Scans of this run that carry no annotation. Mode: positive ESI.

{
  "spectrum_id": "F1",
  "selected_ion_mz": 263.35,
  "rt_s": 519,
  "productMz": [253.91, 181.93, 254.91, 245.10, 246.12, 235.08, 190.82, 234.01, 183.07, 182.49, 233.07, 241.70, 204.94, 236.16],
  "i": [100, 94, 80, 72, 41, 27, 26, 23, 23, 14, 14, 13, 13, 13]
}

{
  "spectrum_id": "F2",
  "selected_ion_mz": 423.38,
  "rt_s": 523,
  "productMz": [362.87, 405.05, 344.95, 392.96, 404.20, 380.64, 332.85, 260.98, 414.34, 364.01, 406.19, 393.94, 303.01, 413.02],
  "i": [100, 44, 36, 27, 25, 23, 22, 20, 18, 17, 16, 13, 9, 8]
}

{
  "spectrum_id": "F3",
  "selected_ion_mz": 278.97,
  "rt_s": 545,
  "productMz": [261.00, 260.01, 218.94, 269.14, 270.00, 262.13, 248.93, 250.16, 176.96, 200.90, 251.09, 270.96, 263.92, 263.19],
  "i": [100, 64, 36, 26, 26, 26, 26, 23, 20, 20, 18, 17, 17, 15]
}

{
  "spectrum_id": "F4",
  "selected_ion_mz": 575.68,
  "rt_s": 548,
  "productMz": [484.94, 514.93, 265.30, 554.32, 557.07, 237.23, 558.21, 545.14, 544.54, 553.54, 321.25, 545.84, 565.71, 515.96],
  "i": [100, 42, 37, 36, 31, 27, 24, 23, 22, 20, 19, 17, 16, 15]
}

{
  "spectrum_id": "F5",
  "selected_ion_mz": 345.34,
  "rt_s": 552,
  "productMz": [326.98, 263.90, 328.07, 314.86, 262.96, 336.30, 284.98, 264.71, 315.86, 335.65, 326.22, 335.09, 314.02, 255.05],
  "i": [100, 35, 28, 26, 21, 19, 17, 15, 13, 13, 13, 9, 9, 8]
}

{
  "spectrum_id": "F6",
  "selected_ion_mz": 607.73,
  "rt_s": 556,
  "productMz": [551.19, 546.88, 590.37, 577.28, 589.36, 548.27, 588.48, 552.32, 576.50, 495.40, 547.57, 578.14, 516.92, 352.32],
  "i": [100, 38, 32, 31, 29, 26, 26, 25, 24, 19, 16, 12, 11, 10]
}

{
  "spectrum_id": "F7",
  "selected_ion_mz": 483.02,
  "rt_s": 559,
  "productMz": [422.97, 405.00, 393.00, 464.19, 465.12, 451.99, 422.09, 452.52, 461.99, 438.14, 473.23, 466.20, 320.99, 474.03],
  "i": [100, 39, 24, 23, 20, 17, 17, 12, 11, 11, 11, 10, 10, 10]
}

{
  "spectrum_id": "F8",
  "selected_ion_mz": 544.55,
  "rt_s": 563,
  "productMz": [381.04, 362.99, 483.10, 484.03, 525.16, 514.14, 526.20, 513.07, 514.80, 535.22, 382.03, 534.12, 527.28, 485.00],
  "i": [100, 50, 40, 29, 28, 27, 26, 22, 19, 19, 18, 18, 17, 17]
}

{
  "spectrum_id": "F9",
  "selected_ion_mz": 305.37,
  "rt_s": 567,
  "productMz": [244.90, 286.14, 245.93, 287.11, 174.97, 274.84, 288.08, 295.99, 275.94, 283.86, 189.99, 274.02, 297.06, 223.98],
  "i": [100, 21, 20, 18, 16, 15, 11, 9, 8, 6, 6, 5, 5, 4]
}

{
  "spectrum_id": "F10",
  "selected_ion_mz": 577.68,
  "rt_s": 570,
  "productMz": [265.24, 559.26, 554.56, 516.98, 321.33, 439.09, 266.28, 558.40, 560.27, 239.10, 247.26, 548.02, 503.47, 547.16],
  "i": [100, 65, 55, 48, 43, 34, 34, 31, 29, 26, 25, 24, 23, 23]
}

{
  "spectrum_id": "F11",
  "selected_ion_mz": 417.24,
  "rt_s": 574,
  "productMz": [321.01, 399.13, 398.09, 381.05, 386.07, 387.12, 400.17, 328.01, 401.26, 356.18, 386.60, 345.77, 407.65, 407.13],
  "i": [100, 58, 48, 36, 27, 23, 22, 20, 16, 15, 15, 14, 13, 12]
}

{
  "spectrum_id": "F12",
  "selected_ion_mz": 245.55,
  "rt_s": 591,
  "productMz": [226.93, 228.09, 184.83, 154.95, 142.97, 223.78, 224.39, 196.95, 214.98, 217.08, 166.93, 185.97, 209.00, 235.96],
  "i": [100, 33, 22, 13, 10, 10, 9, 9, 7, 6, 6, 6, 5, 4]
}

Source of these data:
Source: Rothia mucilaginosa
Acquired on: LTQ FT
Material: microbial culture
Method: flow-probe liquid microjunction sampling, LTQ FT, MS1
Dataset: 40 Microbial Strains Worldwide Real-Time Metabolomics Using Flow-Probe Raw Thermo Files
